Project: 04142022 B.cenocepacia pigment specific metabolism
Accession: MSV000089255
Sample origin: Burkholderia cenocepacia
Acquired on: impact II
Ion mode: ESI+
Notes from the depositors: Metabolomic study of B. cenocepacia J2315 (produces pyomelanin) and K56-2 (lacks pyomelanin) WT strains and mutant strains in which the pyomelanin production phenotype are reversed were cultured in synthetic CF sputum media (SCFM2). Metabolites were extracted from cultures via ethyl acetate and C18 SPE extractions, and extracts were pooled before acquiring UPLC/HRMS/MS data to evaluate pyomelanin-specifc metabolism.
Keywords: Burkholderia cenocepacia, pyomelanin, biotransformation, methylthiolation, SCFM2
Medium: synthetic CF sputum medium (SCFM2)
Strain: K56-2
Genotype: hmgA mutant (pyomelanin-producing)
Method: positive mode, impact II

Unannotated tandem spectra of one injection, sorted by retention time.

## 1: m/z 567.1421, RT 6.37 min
243.9681   43
244.9707   6
258.9935   8
261.9794   7
277.0021   62
278.0048   9
278.0311   10
291.1451   100
292.1493   16
567.1398   59

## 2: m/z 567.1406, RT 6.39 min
123.0658   7
243.9678   40
258.9911   6
261.9798   6
277.0021   54
278.0089   6
279.0007   5
291.1452   100
292.1477   15
567.1394   57

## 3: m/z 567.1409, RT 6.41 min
213.0032   6
243.9677   40
244.9701   6
258.9933   7
277.0023   63
278.0047   9
278.9996   6
291.1452   100
292.1483   17
567.1391   61

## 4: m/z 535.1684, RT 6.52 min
123.0668   10
183.0473   32
201.0045   9
211.0419   6
245.0306   44
278.1719   5
280.1902   5
291.1454   100
292.1485   15
535.1690   14

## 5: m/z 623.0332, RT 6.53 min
331.9547   27
351.9594   22
393.9713   44
413.9765   20
455.9863   28
475.9929   33
477.9884   36
540.0054   70
558.0172   25
623.0309   100

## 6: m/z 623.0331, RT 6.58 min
291.1447   19
331.9529   17
393.9712   29
415.9739   16
455.9884   24
475.9924   20
477.9896   31
540.0055   66
558.0134   24
623.0304   100

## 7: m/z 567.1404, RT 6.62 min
243.9679   37
244.9719   6
258.9923   7
261.9779   5
277.0024   55
278.0047   6
278.9987   5
291.1455   100
292.1483   15
567.1389   55

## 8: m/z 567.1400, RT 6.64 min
123.0663   5
243.9680   36
244.9726   6
258.9921   7
277.0020   57
278.0053   7
278.9985   5
291.1452   100
292.1486   15
567.1389   54

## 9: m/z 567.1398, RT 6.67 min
243.9682   40
244.9722   7
258.9917   8
261.9792   6
277.0025   60
278.0052   8
278.9984   6
291.1455   100
292.1486   14
567.1395   42

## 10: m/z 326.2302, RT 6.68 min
95.0239   2
326.2301   100

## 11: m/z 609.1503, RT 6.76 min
123.0664   8
214.0112   13
254.0066   20
258.9923   10
271.0085   6
286.2383   23
291.1453   100
292.1490   16
319.0132   22
609.1504   51

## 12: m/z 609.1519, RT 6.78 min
123.0663   6
213.0034   7
214.0120   10
254.0068   19
258.9914   16
286.2369   6
291.1454   100
292.1473   14
319.0129   19
609.1499   51

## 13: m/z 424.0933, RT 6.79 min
164.0931   100
165.0955   8
199.0253   12
211.9962   7
213.0025   2
214.0124   2
227.0195   8
245.9838   5
261.0075   18
424.0928   6

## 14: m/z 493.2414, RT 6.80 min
195.0624   7
234.1466   3
235.1308   56
236.1335   8
279.1571   6
281.1000   100
282.1024   10

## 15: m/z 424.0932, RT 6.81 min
164.0930   100
165.0954   9
172.0422   3
199.0250   13
211.9967   6
227.0195   8
245.9834   5
261.0075   19
262.0109   3
424.0931   6

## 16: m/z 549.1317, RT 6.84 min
281.0985   5
291.1475   13
441.1044   9
469.0991   11
473.0805   7
501.0720   25
531.1200   26
549.1313   100

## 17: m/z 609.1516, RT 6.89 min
123.0664   6
213.0044   6
254.0067   15
258.9918   19
291.1451   100
292.1479   13
319.0127   9
321.0726   7
351.2125   5
609.1502   43

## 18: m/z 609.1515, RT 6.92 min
123.0663   8
213.0036   7
252.9973   5
254.0057   18
258.9915   21
291.1452   100
292.1500   15
319.0128   11
321.0743   6
609.1484   45

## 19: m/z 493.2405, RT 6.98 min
195.0633   6
235.1307   100
236.1344   10
279.1564   3
281.1002   97
282.1039   13

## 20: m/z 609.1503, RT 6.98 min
123.0673   4
213.0036   4
254.0065   11
258.9912   28
272.0172   5
291.1452   100
292.1482   13
301.0034   5
319.0129   12
609.1497   48

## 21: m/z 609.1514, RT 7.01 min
123.0663   6
213.0040   7
252.9995   7
254.0068   19
258.9916   17
291.1454   100
292.1499   13
301.0017   5
319.0135   14
609.1493   45

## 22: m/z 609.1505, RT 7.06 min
123.0668   8
213.0038   14
246.9917   7
252.9995   11
254.0068   38
271.0099   5
291.1457   100
292.1488   15
319.0135   12
609.1509   54

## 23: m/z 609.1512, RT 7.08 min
123.0671   6
213.0035   10
246.9919   9
252.9987   12
254.0064   40
291.1453   100
292.1486   14
319.0119   16
607.1385   6
609.1498   50

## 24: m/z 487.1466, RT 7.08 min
204.0477   11
245.0735   11
282.9184   25
283.9257   47
284.9177   38
285.9238   41
393.1379   14
457.1006   34
472.1245   11
487.1457   100

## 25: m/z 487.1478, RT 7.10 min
245.0756   13
282.9182   31
283.9251   52
284.9187   31
285.9235   39
393.1389   11
457.1007   27
472.1234   11
484.9978   10
487.1459   100

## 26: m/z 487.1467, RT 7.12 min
204.0492   12
282.9186   32
283.9250   52
284.9174   29
285.9229   48
457.1013   29
471.1159   12
472.1230   12
484.9944   13
487.1467   100

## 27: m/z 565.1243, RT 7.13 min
257.0928   10
259.1195   8
290.1375   20
291.1430   10
415.1433   14
475.1100   30
476.1114   8
489.1270   23
563.3058   16
565.1238   100

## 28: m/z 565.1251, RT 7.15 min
257.0919   9
259.1189   9
275.1124   8
290.1383   17
415.1433   13
475.1101   29
476.1139   7
489.1262   27
563.3031   10
565.1231   100

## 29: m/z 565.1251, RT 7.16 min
257.0917   11
259.1190   8
275.1135   9
290.1383   16
399.1107   7
415.1422   15
475.1109   31
489.1266   29
490.1300   6
565.1232   100

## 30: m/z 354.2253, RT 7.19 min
142.0488   7
190.0315   5
336.2167   13
354.2256   100
